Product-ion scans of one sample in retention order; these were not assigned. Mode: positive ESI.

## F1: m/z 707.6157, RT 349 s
125.0013: 4 | 184.0738: 100 | 185.0775: 29 | 186.0786: 22 | 187.0818: 7

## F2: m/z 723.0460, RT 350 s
67.0580: 1 | 86.1023: 3 | 184.0741: 1 | 280.2665: 4 | 281.2651: 2 | 286.9532: 1 | 346.0152: 1 | 463.2963: 2 | 502.4962: 9 | 502.5194: 1 | 503.4973: 5 | 520.5057: 8 | 521.5097: 3 | 638.4262: 1 | 652.4364: 3 | 682.4395: 4 | 683.4621: 8 | 693.0044: 1 | 693.0248: 1 | 693.5132: 8 | 723.0481: 100

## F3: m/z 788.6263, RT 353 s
125.0016: 1 | 184.0729: 30 | 502.3291: 1 | 599.5017: 2 | 647.5002: 27 | 770.6204: 1 | 782.5718: 4 | 788.6226: 100

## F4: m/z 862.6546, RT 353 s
184.0746: 6 | 264.2680: 36 | 282.2786: 4 | 502.4955: 15 | 520.5075: 100 | 538.5169: 15 | 682.5569: 7 | 844.6107: 94

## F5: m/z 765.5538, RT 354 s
125.0010: 3 | 184.0734: 56 | 185.0760: 4 | 624.5120: 2 | 706.5280: 4 | 707.5379: 19 | 707.5914: 3 | 756.5494: 9 | 756.5870: 2 | 757.5450: 4 | 765.5604: 100

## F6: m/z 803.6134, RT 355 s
146.9834: 11 | 184.0740: 52 | 185.0733: 4 | 219.1764: 7 | 220.1801: 3 | 314.2708: 3 | 618.5165: 8 | 619.4711: 10 | 619.5096: 5 | 620.4678: 46 | 744.4578: 62 | 744.5456: 22 | 745.5516: 100 | 769.4550: 4 | 778.5380: 8 | 782.5792: 8 | 783.5842: 7 | 803.6023: 66

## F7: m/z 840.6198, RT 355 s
184.0733: 32 | 782.5678: 100

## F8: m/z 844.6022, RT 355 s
162.9570: 4 | 184.0731: 10 | 264.2665: 4 | 408.2088: 5 | 520.5153: 5 | 623.5134: 3 | 661.4644: 6 | 661.5231: 4 | 756.5443: 2 | 782.5641: 3 | 785.4512: 47 | 785.5162: 3 | 785.5913: 2 | 786.5916: 6 | 826.5907: 2 | 841.8633: 4 | 844.6075: 100

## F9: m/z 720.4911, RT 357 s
93.0733: 1 | 184.0718: 15 | 185.0771: 4 | 186.0715: 1 | 238.2409: 2 | 251.2361: 3 | 336.2313: 19 | 359.2548: 8 | 361.2763: 6 | 362.2458: 7 | 385.2781: 31 | 431.0925: 1 | 579.4780: 10 | 720.4910: 100

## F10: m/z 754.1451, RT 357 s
184.0758: 25 | 313.2785: 16 | 478.3199: 14 | 500.3174: 35 | 515.3394: 12 | 528.5090: 20 | 529.5020: 35 | 546.5217: 15 | 557.4904: 19 | 569.5153: 27 | 570.5151: 58 | 597.4942: 42 | 598.4892: 37 | 599.4999: 43 | 694.5086: 100 | 708.4845: 12 | 711.5798: 9 | 724.5032: 9 | 732.4934: 29 | 733.4418: 9 | 735.6114: 12 | 751.5789: 41

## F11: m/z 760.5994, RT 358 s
125.0026: 5 | 164.0077: 5 | 184.0728: 100 | 185.0783: 29 | 186.0745: 17 | 313.2720: 8 | 553.2719: 9 | 597.4826: 10 | 597.5045: 13 | 619.4694: 87 | 710.5022: 6 | 717.4491: 50 | 754.5299: 4 | 758.2037: 4

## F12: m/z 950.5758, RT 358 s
184.0719: 12 | 756.5518: 100 | 950.5842: 24

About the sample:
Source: Homo sapiens
Method: QTOF positive mode
Material: plasma
Data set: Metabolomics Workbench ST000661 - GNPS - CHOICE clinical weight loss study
